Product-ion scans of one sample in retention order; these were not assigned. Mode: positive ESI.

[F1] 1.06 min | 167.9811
Product m/z;abundance
84.9592;100
93.0715;10
97.0049;7
98.0567;7
102.9685;8
103.0539;15
120.0827;7
126.9604;14
127.0101;4
128.9485;8
132.1535;10
140.1289;7

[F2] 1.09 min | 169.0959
Product m/z;abundance
79.0000;15
84.9589;100
85.9622;9
89.9050;6
89.9424;6
116.9620;6
121.0785;16
140.0352;6

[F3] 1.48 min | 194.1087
Product m/z;abundance
83.0478;9
84.9583;13
107.0494;40
108.0523;15
110.0574;7
115.9392;4
118.9174;7
132.0055;7
133.0569;10
135.0449;100
136.0459;16
136.9279;7
144.0827;5
159.9888;8
176.0709;8
176.9167;8

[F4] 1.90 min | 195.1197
Product m/z;abundance
98.0629;8
107.0484;28
107.9526;7
117.0339;9
124.1097;7
129.9456;8
130.9082;6
131.0922;7
135.0432;100
150.1107;12
153.0023;6
154.9387;7
162.9220;7
169.9290;6
174.9665;8
174.9862;8
178.9243;9
179.0250;8
188.9205;7
193.1579;5

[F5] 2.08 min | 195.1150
Product m/z;abundance
94.0169;5
95.0477;6
105.0459;6
107.0486;26
107.1294;4
124.1097;6
135.0441;100
136.0508;8
137.9626;7
144.9165;7
149.9411;5
151.0240;5
188.9282;10
190.9103;5
192.0909;10

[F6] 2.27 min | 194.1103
Product m/z;abundance
86.9917;6
98.0595;3
105.0420;5
107.0498;85
113.9649;4
133.0622;5
135.0441;100
136.0483;16
137.9558;3
141.9735;5
149.0434;4
150.8977;5
152.1402;3
152.9686;6
164.0515;3
164.0857;4
172.9454;4
180.9081;4

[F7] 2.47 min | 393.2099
Product m/z;abundance
89.0594;6
112.0504;10
135.0097;6
138.9957;7
154.9321;6
157.0971;6
206.9886;6
207.0346;4
212.9676;5
213.9025;4
217.9655;5
218.0613;3
219.9993;5
232.9270;5
246.9261;3
251.9930;5
281.1045;7
288.3160;4
290.9716;7
294.0323;4
300.8592;5
307.8822;5
313.2084;5
313.9266;7
341.8576;5
347.0107;4
382.7885;4
388.0952;3
391.0609;6
393.2109;100

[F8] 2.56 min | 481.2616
Product m/z;abundance
84.0802;7
85.0278;8
138.9084;6
157.0857;9
163.9187;9
192.9234;5
202.8929;7
218.9354;11
220.9292;8
283.9059;7
287.0568;5
287.9958;11
300.9039;9
301.1066;6
315.0125;6
315.1289;4
331.9442;7
358.9016;7
362.9671;9
374.9629;6
377.3099;8
378.0685;12
387.2057;7
396.7862;8
398.9026;11
410.8634;8
420.1928;6
451.7502;6
481.2613;100

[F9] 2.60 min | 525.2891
Product m/z;abundance
82.0632;12
107.0835;6
135.0023;6
152.9442;6
185.9266;6
194.9346;5
213.0500;7
224.0264;5
233.0313;6
247.1116;7
252.0962;6
262.9727;5
270.9194;5
278.1184;5
281.1419;8
283.1900;6
289.9518;5
298.9324;5
310.7863;6
322.9605;7
329.8850;9
368.7436;5
388.8607;5
392.8803;9
399.8423;5
406.9105;6
420.8639;9
422.8360;5
426.8308;9
437.8920;6
443.1806;6
447.5335;7
456.7527;8
466.8750;6
486.1282;5
525.2904;100

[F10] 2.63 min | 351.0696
Product m/z;abundance
108.0464;9
131.0574;9
144.9273;9
173.0096;10
173.0928;47
174.0967;11
180.9111;11
188.0438;11
205.0851;100
206.0820;9
207.0050;13
233.0370;10
252.9261;10
256.9930;14
257.3157;8
271.0939;10
277.8438;11
287.1077;11
291.1660;10
312.9428;5
329.1047;10
330.0882;7
330.8356;10
344.9902;9
351.0701;39

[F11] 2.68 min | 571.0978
Product m/z;abundance
156.0124;4
204.0431;4
226.0260;3
279.0904;13
280.0910;3
293.0141;17
294.0166;3
301.0725;100
302.0746;14
303.0718;5
345.0059;4

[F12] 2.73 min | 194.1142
Product m/z;abundance
76.9272;6
77.0371;8
78.0415;7
84.9595;10
91.0526;9
98.0612;5
107.0492;100
118.0850;8
135.0429;74
135.0903;11
136.0478;10
141.1338;8
145.0851;10
158.9279;7
162.9032;6

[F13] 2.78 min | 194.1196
Product m/z;abundance
90.9034;5
107.0470;30
108.0530;19
108.9616;14
125.9613;9
135.0216;6
135.0441;100
136.0446;15
169.0671;12
170.9403;7
174.9867;8
180.9055;9
184.9243;8
185.9525;7
194.1164;13

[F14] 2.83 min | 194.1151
Product m/z;abundance
82.9300;5
84.9589;6
90.9009;4
91.0520;5
98.0594;5
107.0482;48
108.0511;11
116.9282;4
118.9202;5
119.0859;6
123.9577;5
126.0906;6
135.0446;100
136.0474;4
142.0570;6
149.1147;9
149.9373;4
150.1131;4
154.0742;4
163.9026;4
167.0610;6
169.1282;5
170.9141;3
178.9072;4
192.0045;5
194.1157;23

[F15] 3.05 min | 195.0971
Product m/z;abundance
85.9451;7
91.0548;20
98.0598;8
106.0714;3
106.9972;6
107.0489;54
108.0518;4
109.9893;4
121.0244;5
124.0420;3
124.9906;4
133.0968;4
135.0440;100
138.9632;8
147.0771;4
152.9316;5
154.0694;4
156.8893;4
180.9103;5
191.0578;4
192.8939;6

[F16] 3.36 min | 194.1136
Product m/z;abundance
92.9014;6
99.0016;6
105.0732;7
107.0501;28
108.0514;6
109.1010;7
128.9556;6
133.1064;8
133.9238;5
135.0427;100
136.0475;5
140.0322;6
149.0419;6
151.9598;8
152.9599;8
163.0116;6
168.9256;4
168.9844;5

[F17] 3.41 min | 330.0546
Product m/z;abundance
108.0473;32
127.0563;42
136.9534;23
153.0020;21
156.0124;72
156.0782;100
169.1623;21
210.0178;25
214.0855;40
233.1070;26
246.1088;28
246.9903;34
263.3182;14
280.8838;34
288.1524;19
301.0897;30
311.0805;62
312.0746;21
317.1505;14
318.8767;24
318.9949;21
320.0989;30
322.1136;15

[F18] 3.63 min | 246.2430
Product m/z;abundance
84.9611;18
91.0569;8
96.9965;9
100.0734;6
106.0827;20
128.9903;15
130.9317;7
138.0695;11
144.9845;5
146.9980;13
150.1287;6
153.9010;12
153.9610;5
154.0735;13
156.9352;9
159.9554;9
168.9595;11
176.8906;11
179.0593;8
187.9410;11
198.9357;9
200.8763;17
200.9414;9
202.9958;9
222.9020;9
224.9579;12
228.2358;17
246.2407;100

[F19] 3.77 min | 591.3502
Product m/z;abundance
105.0704;5
117.0683;3
233.1322;15
234.1369;4
278.1909;100
279.1932;25
280.1963;4

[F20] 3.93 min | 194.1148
Product m/z;abundance
84.9361;12
102.9707;8
107.0493;44
132.8875;7
135.0437;100
136.0450;4
137.1607;6
143.0355;5
143.9296;4
146.9452;6
149.9407;7
151.0991;6
152.8985;8
154.0765;7
174.9993;8
194.1171;8

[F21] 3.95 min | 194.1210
Product m/z;abundance
105.0693;8
107.0487;56
108.0536;5
120.9567;6
122.9472;5
135.0447;100
136.0448;15
155.9790;7
192.0875;5
194.1188;18

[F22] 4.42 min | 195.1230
Product m/z;abundance
98.9872;6
107.0489;20
110.9680;4
111.0066;6
133.0662;9
134.9389;6
135.0443;100
136.0461;10
140.0617;5
150.9552;6
167.0460;8
190.8761;7
193.1570;4

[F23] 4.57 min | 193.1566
Product m/z;abundance
84.0086;4
84.9555;5
91.0543;4
107.0491;56
108.0509;7
120.9190;4
122.9688;9
129.0217;6
134.0146;6
135.0445;100
136.0484;18
137.0268;5
137.1315;4
152.9345;4
163.0792;6
188.9645;5
191.0649;7

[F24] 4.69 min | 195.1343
Product m/z;abundance
77.0387;9
83.9304;7
84.9582;5
98.9879;9
107.0474;75
108.0505;17
111.0731;9
118.9455;11
135.0441;100
136.0494;5
137.0613;7
137.1004;8
174.9778;12
185.0488;5
187.0298;12
192.0703;7
192.9378;11

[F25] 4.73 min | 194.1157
Product m/z;abundance
88.9366;4
90.9037;6
93.0723;5
98.0619;7
105.0681;3
107.0485;60
109.1027;5
116.0034;6
116.9317;6
119.9507;4
130.8902;3
131.9171;5
132.9265;6
133.9609;4
135.0430;100
136.0467;13
137.0735;5
138.1109;5
152.9546;6
170.9160;5
174.9851;6
190.9520;4
194.1164;11

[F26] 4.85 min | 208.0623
Product m/z;abundance
74.9753;96
93.0695;61
98.0578;57
107.0863;82
109.0689;59
136.9331;61
139.9753;98
149.0640;73
149.9379;71
156.9726;59
173.0930;84
181.0066;46
184.9739;100
190.9506;59
196.8984;55
208.0602;82

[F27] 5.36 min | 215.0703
Product m/z;abundance
82.9792;18
84.0795;17
84.9592;39
84.9986;54
97.9801;13
103.0074;95
113.1148;20
113.9643;39
121.0165;35
133.9913;15
148.0749;13
149.9393;41
160.0743;20
169.0462;18
172.0699;20
181.0497;38
184.1142;75
190.0489;48
204.0621;35
209.0750;24
210.0607;17
212.1045;100
213.1037;12

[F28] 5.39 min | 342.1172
Product m/z;abundance
212.1087;5
256.1000;2
268.0978;100
269.1009;18
270.1047;2
286.1065;3
314.0894;8
316.0908;3
319.0991;2
326.0477;4
327.0874;3
328.1021;13
330.0333;2
333.1131;3
334.1023;3
340.1285;4
342.1181;11

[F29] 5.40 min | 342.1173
Product m/z;abundance
184.1133;3
212.1074;7
268.0969;100
269.1001;15
280.0657;3
286.1075;5
298.0768;3
305.0831;2
313.1279;2
314.0895;9
316.0947;4
319.1039;6
326.0448;3
328.1011;19
333.1150;6
334.1017;2
340.1269;3
342.1200;15

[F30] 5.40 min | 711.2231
Product m/z;abundance
336.1213;27
337.1224;8
388.0727;4
398.0923;69
399.0942;16
400.0945;2
416.1019;100
417.1058;20
418.1047;3
711.2195;3

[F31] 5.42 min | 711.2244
Product m/z;abundance
334.1018;4
336.1219;24
337.1334;6
347.1069;2
378.0914;2
388.0748;3
398.0918;72
399.0928;18
400.0919;3
402.0907;3
416.0468;3
416.1018;100
417.1060;20

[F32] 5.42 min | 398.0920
Product m/z;abundance
84.9588;5
121.9819;5
140.0707;5
212.8661;5
240.0690;15
258.0796;32
259.0830;7
268.0986;34
276.0884;27
277.0970;12
280.0672;42
286.1054;6
292.0882;19
294.1051;22
298.0707;30
299.0809;19
303.8918;6
308.0769;5
310.0745;7
316.0880;100
318.0915;5
328.0840;24
334.0977;91
335.0990;19
336.1201;53
337.0218;7
337.1238;17
342.0674;11
346.0929;16
347.1037;5
360.0799;19
370.0656;20
378.1032;5
388.0681;10
389.0692;8
398.0923;56

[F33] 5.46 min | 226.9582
Product m/z;abundance
81.0679;21
84.9963;15
97.9905;23
100.9284;22
101.9509;18
105.9342;23
112.9542;17
116.9983;19
117.9783;22
118.9408;15
118.9892;21
119.9665;15
126.9682;16
157.0852;23
158.0990;18
162.9944;19
181.9492;19
184.1127;100
186.0556;34
212.1033;21
213.1229;17

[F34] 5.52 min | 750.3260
Product m/z;abundance
211.0851;5
213.9421;7
264.9313;5
332.8443;4
336.1213;100
336.6605;6
337.1277;36
338.1297;6
408.9091;7
410.8547;5
411.8184;4
413.0080;4
413.8378;4
433.0139;5
437.1974;20
438.1935;11
457.8488;6
511.8959;5
544.8163;4
549.7620;4
555.9059;5
576.9135;7
592.7123;5
624.7103;5
632.9445;6
641.0001;5
654.7399;4
689.4849;6

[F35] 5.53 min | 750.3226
Product m/z;abundance
158.9607;2
235.1402;2
253.8929;2
335.1031;2
336.1215;100
337.1267;22
338.1266;6
391.1103;2
400.2725;2
437.1908;23
438.1947;8
541.0220;2

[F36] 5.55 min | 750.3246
Product m/z;abundance
80.9510;4
140.9006;2
336.1204;100
337.1228;16
338.1298;4
409.2557;2
437.1933;25
438.1969;8

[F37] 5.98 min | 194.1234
Product m/z;abundance
79.0523;7
91.0557;6
107.0480;94
109.9591;7
135.0434;100
136.0452;17
149.0475;7
150.9344;11
158.9159;7
167.9151;4

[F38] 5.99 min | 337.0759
Product m/z;abundance
83.0857;53
90.9774;58
97.9930;49
100.0734;29
106.9977;36
128.1054;52
137.0176;43
155.9623;23
176.8500;26
194.8649;43
196.0749;45
203.1022;43
246.0919;41
246.1889;36
247.0972;27
256.9030;52
268.0356;31
293.1181;38
293.1469;24
337.0739;100

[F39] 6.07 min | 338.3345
Product m/z;abundance
84.9592;15
112.0055;8
115.9813;7
155.1385;10
156.0810;8
163.1497;8
205.1922;18
215.0898;7
215.8678;8
221.0984;8
236.8236;13
251.1288;16
257.7918;9
260.8481;8
261.9051;4
263.0914;5
265.1249;5
275.1433;7
301.0291;8
303.3071;7
308.0958;8
312.9036;6
330.9213;9
336.1211;100

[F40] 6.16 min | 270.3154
Product m/z;abundance
84.9612;5
101.9512;5
117.9343;7
120.0799;12
128.9512;5
147.9495;8
148.1147;6
184.2086;5
185.2135;5
186.2250;10
187.2256;16
188.2247;7
199.1118;6
242.2330;6
268.0879;8
270.3188;100

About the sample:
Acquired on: maXis
Method: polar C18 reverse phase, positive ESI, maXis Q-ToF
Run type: pooled QC
Dataset: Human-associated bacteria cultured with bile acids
